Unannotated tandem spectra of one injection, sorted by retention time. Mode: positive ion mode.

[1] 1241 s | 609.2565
531.237 98
559.229 91
591.255 999
592.261 391
593.269 58

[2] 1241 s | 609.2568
531.235 120
532.236 65
559.234 112
560.233 49
591.255 999
592.261 355
593.269 59

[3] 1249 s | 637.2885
131.110 70
159.107 75
191.139 77
231.140 75
273.224 82
301.201 92
301.236 71
303.228 77
393.083 93
393.122 116
393.170 71
525.164 90
581.242 999
582.243 272
583.248 96
583.312 85
601.404 108

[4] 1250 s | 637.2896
105.078 56
145.097 55
203.100 59
229.208 59
242.773 63
247.164 62
255.214 85
393.087 58
447.284 60
525.194 91
570.685 72
581.240 999
582.243 309
583.261 56
601.424 86

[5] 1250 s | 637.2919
54.041 51
113.129 60
147.116 132
217.136 53
255.209 76
283.228 48
301.208 79
455.336 50
525.174 122
526.157 56
581.239 999
582.238 376
583.247 48
601.425 75
602.424 48

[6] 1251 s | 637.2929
255.204 91
255.244 59
301.218 211
360.429 78
393.086 107
395.160 77
525.193 200
581.242 999
582.247 437
582.378 69

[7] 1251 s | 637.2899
137.127 59
255.207 74
255.280 66
273.217 72
301.214 86
302.220 59
302.260 60
393.084 70
525.183 135
561.687 66
581.239 999
582.253 344
583.319 81
600.374 71
601.449 109
602.430 62
603.435 62

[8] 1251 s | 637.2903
147.137 91
255.206 89
273.220 94
301.204 187
301.258 138
393.085 78
525.181 176
526.160 133
581.237 999
582.241 434
601.441 113
603.423 114
619.411 83

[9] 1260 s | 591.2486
301.221 26
313.263 31
446.309 26
531.223 32
591.256 999

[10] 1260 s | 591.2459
111.051 23
589.264 34
591.253 999

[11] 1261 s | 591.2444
251.250 670
333.274 821
447.677 712
531.278 999
573.341 670
589.431 794

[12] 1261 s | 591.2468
111.115 999

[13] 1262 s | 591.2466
302.060 876
335.212 981
424.138 999
497.423 876

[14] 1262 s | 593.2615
379.700 72
505.219 64
533.220 74
591.260 999

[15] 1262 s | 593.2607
258.239 64
301.284 73
411.381 65
533.234 118
534.260 99
556.593 64
590.336 62
591.259 999
591.393 158

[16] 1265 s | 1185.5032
591.255 59
592.257 40
593.275 999
594.268 414
595.278 134

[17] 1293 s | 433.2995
147.120 58
175.111 55
191.135 50
214.187 49
217.156 999
218.159 241
332.206 55
333.219 121
333.268 71
345.222 70
415.293 970
416.300 274
416.394 55

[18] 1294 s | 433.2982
147.121 42
173.092 46
217.156 999
218.159 142
218.190 115
241.201 42
243.169 44
319.211 55
333.222 124
345.223 111
370.186 43
388.095 41
397.316 55
400.277 55
415.299 841
416.310 270
417.326 69

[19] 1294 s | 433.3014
123.116 48
175.220 46
217.159 999
218.160 198
242.190 48
249.111 46
307.229 52
308.218 43
319.202 45
333.220 135
345.213 60
397.283 43
401.276 43
415.298 887
416.306 459
417.303 63

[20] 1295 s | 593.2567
533.248 999

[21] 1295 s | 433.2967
161.098 34
217.157 999
218.164 129
277.188 34
282.250 42
291.175 34
307.227 40
319.197 51
319.244 35
333.221 129
345.216 85
397.266 44
398.306 47
400.278 65
415.299 875
416.300 279
416.393 86
417.295 65

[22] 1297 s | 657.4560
131.083 103
145.097 138
149.127 84
157.101 76
201.161 88
255.212 198
256.214 95
257.220 285
273.219 498
274.221 191
285.219 365
301.216 424
302.217 112
319.227 150
603.438 999
604.439 557
605.425 139
621.448 144

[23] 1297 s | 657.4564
145.100 60
201.159 62
245.158 91
255.215 137
256.214 118
257.226 138
273.224 319
274.218 87
285.221 229
286.216 64
301.214 438
302.218 74
319.220 81
603.438 999
603.736 52
604.432 356
605.442 61
621.461 53

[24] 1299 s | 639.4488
105.071 176
109.101 208
121.101 239
131.088 220
145.100 374
159.120 147
187.152 159
201.163 265
255.206 386
256.218 170
257.223 520
267.217 147
273.222 517
285.216 325
301.219 602
302.219 202
603.436 999
604.440 446

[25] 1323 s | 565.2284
85.109 651
223.132 639
372.279 581
409.294 627
503.232 999
521.250 848
522.242 639

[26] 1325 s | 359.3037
57.069 104
67.053 190
69.069 124
71.085 999
81.069 359
83.086 297
85.101 653
95.084 635
97.100 263
99.114 156
109.101 498
111.117 138
113.132 85
123.118 184
137.132 97
267.267 195
285.272 91
341.304 167

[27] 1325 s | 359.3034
67.056 235
69.069 161
71.085 999
72.092 65
81.070 406
83.086 235
85.100 748
95.086 597
96.088 130
97.103 226
99.116 116
109.101 411
111.118 64
123.116 231
249.251 70
267.268 112
285.273 74
341.306 103

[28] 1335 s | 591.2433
259.210 999
313.272 853

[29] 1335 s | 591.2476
159.123 47
231.253 46
259.206 44
313.266 45
315.275 62
333.230 56
335.272 48
591.256 999

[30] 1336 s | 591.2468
242.205 57
313.289 68
333.236 63
591.255 999

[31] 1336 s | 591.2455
259.189 999
313.281 806
314.269 681
587.460 602

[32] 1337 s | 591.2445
257.236 417
259.201 999
333.212 456
333.252 566

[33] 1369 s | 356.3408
62.060 999
71.086 227
81.074 77
82.071 67
83.089 46
85.059 46
85.102 217
95.085 285
97.108 64
109.102 67
338.337 242
339.326 268
340.333 75

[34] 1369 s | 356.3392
62.059 999
63.065 36
69.069 39
71.084 220
81.067 102
83.085 58
83.113 30
85.100 236
95.085 198
97.097 53
99.117 77
109.097 82
123.120 97
125.128 50
137.137 36
338.332 156
339.337 201
340.329 91

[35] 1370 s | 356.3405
62.060 999
67.053 42
69.070 53
71.086 268
81.069 75
83.084 133
85.099 221
95.086 149
97.101 44
99.115 57
109.096 187
111.115 50
338.342 181
339.330 325
340.326 89
341.325 35
356.343 43

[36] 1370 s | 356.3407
62.060 999
63.060 41
67.053 61
69.070 76
71.085 245
81.069 234
83.082 77
85.100 609
86.105 42
95.085 238
97.100 138
99.117 168
109.100 100
111.117 88
338.340 194
339.327 302
340.324 146
356.342 48

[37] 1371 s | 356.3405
57.071 49
62.060 999
63.063 53
67.052 54
69.070 57
71.086 329
81.069 99
83.085 87
85.063 38
85.100 242
95.085 273
97.101 128
99.116 71
109.102 64
141.168 38
338.342 246
339.329 223
340.334 89

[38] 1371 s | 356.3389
62.059 999
62.090 45
67.058 41
69.067 48
71.085 222
81.071 54
83.083 79
85.101 293
95.085 158
97.100 75
99.115 32
109.101 148
338.339 204
339.324 266
340.329 59

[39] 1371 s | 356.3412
62.060 999
69.068 52
71.084 283
81.071 120
83.085 83
85.102 211
95.084 120
97.101 52
99.114 82
109.102 107
123.112 65
338.335 155
339.325 270
340.322 55
341.333 39

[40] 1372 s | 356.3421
62.059 999
63.060 61
67.052 72
71.086 394
81.069 71
82.071 47
83.085 80
85.101 305
95.085 203
97.110 73
109.100 135
111.115 57
113.128 54
123.115 55
338.341 205
339.330 279
340.333 101
356.344 41

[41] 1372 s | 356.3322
62.059 999
67.058 62
71.085 430
81.070 150
83.084 104
85.100 300
95.086 272
97.103 55
109.097 106
111.115 82
338.338 254
339.327 218
340.335 57

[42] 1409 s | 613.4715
81.069 414
259.204 548
261.227 390
263.163 445
299.237 341
323.156 299
335.260 944
336.250 676
336.341 305
337.203 341
337.271 640
338.223 341
338.267 463
410.425 329
521.403 384
529.342 299
595.472 999
596.483 585

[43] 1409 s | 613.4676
77.044 44
81.067 50
121.097 51
123.117 48
125.129 52
241.191 69
259.216 50
261.220 83
263.172 47
323.256 51
333.242 56
335.260 173
336.268 56
337.272 93
489.349 45
595.460 112
596.497 84
613.476 999

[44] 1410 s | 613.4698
91.049 62
93.068 61
95.084 160
109.098 169
153.111 87
161.130 136
259.206 83
261.230 73
262.217 67
313.264 93
333.239 72
335.264 188
336.295 70
337.279 126
477.331 81
491.354 72
543.418 61
613.475 999

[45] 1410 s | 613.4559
95.085 470
109.102 617
119.082 464
259.198 699
261.224 423
263.158 341
303.253 341
323.250 394
333.243 623
335.259 887
336.257 711
337.264 635
351.252 341
515.380 352
521.422 581
557.401 341
595.440 999
596.473 493

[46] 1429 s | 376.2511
107.080 59
275.175 54
292.204 152
293.187 142
302.183 183
376.255 999

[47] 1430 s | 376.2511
209.122 107
287.148 53
292.193 103
293.196 80
302.194 146
358.245 76
376.257 999

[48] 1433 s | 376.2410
275.176 305
292.198 556
293.188 581
302.182 999
302.255 389
303.184 522

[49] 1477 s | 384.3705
62.059 999
67.057 59
71.084 385
81.068 108
85.101 148
95.087 86
97.104 73
99.115 62
109.102 82
123.117 62
366.379 211
367.346 273
368.353 95

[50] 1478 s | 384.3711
62.060 999
63.063 56
71.084 259
81.070 101
81.095 37
83.085 59
85.100 165
95.089 189
97.103 58
109.099 116
151.143 36
366.370 178
367.358 297
368.356 93
369.359 35
384.370 84

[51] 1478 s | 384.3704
62.060 999
63.067 42
67.054 64
69.069 52
71.085 252
81.067 107
83.084 76
85.100 205
95.084 171
97.100 55
99.113 49
109.100 67
123.117 44
137.131 43
223.163 30
366.380 161
367.352 179
368.353 82

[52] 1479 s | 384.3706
62.060 999
67.052 44
69.069 58
71.084 203
81.066 103
83.084 94
85.102 161
93.074 34
95.086 149
97.100 105
99.117 76
109.102 122
123.119 37
137.130 40
366.376 221
367.356 340
368.360 62
368.424 42

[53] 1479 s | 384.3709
57.068 50
62.060 999
63.062 32
69.069 31
71.084 168
81.069 71
83.085 52
85.100 199
95.084 150
97.101 46
99.118 33
109.101 55
123.115 36
366.373 128
367.361 206
368.358 47

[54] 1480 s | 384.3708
62.059 999
67.056 37
69.069 77
71.085 271
81.070 58
83.081 68
85.102 272
95.085 164
97.100 66
99.119 50
109.101 85
111.115 44
113.127 35
123.119 41
366.371 159
367.353 282
368.371 76

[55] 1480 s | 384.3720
62.060 999
63.064 51
69.069 85
71.084 203
81.069 105
83.086 55
85.099 218
95.086 125
97.100 63
99.114 65
109.098 74
111.115 57
123.118 72
366.371 112
367.363 260
368.358 86

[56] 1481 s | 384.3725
62.059 999
63.062 33
67.055 39
69.068 40
71.085 233
81.070 82
83.086 62
85.100 183
95.085 159
97.099 58
99.117 52
109.098 61
123.115 48
366.371 167
367.356 227
368.361 59
384.376 122

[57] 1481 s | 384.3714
62.059 999
69.066 44
71.085 174
81.069 173
83.087 64
85.099 281
95.085 152
97.100 50
99.116 81
109.101 133
111.115 53
113.131 53
123.115 60
137.129 39
366.365 168
367.355 317
368.361 110

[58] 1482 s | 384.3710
62.059 999
63.063 38
67.054 51
69.069 52
71.083 200
81.070 101
83.086 125
85.102 201
86.106 41
95.084 170
97.103 41
109.099 89
111.120 45
123.113 82
137.133 38
366.371 155
367.363 240
368.374 85

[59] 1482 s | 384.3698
62.059 999
63.064 61
67.054 52
71.085 211
81.069 86
83.085 42
85.100 107
95.085 122
97.102 48
109.099 93
113.134 54
366.375 124
367.356 183
368.368 75

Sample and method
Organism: Eremophila platythamnos
Acquired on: micrOTOF-Q II
Setting: eremean
Material: leaf extract
Phylogenetic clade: h
Dataset: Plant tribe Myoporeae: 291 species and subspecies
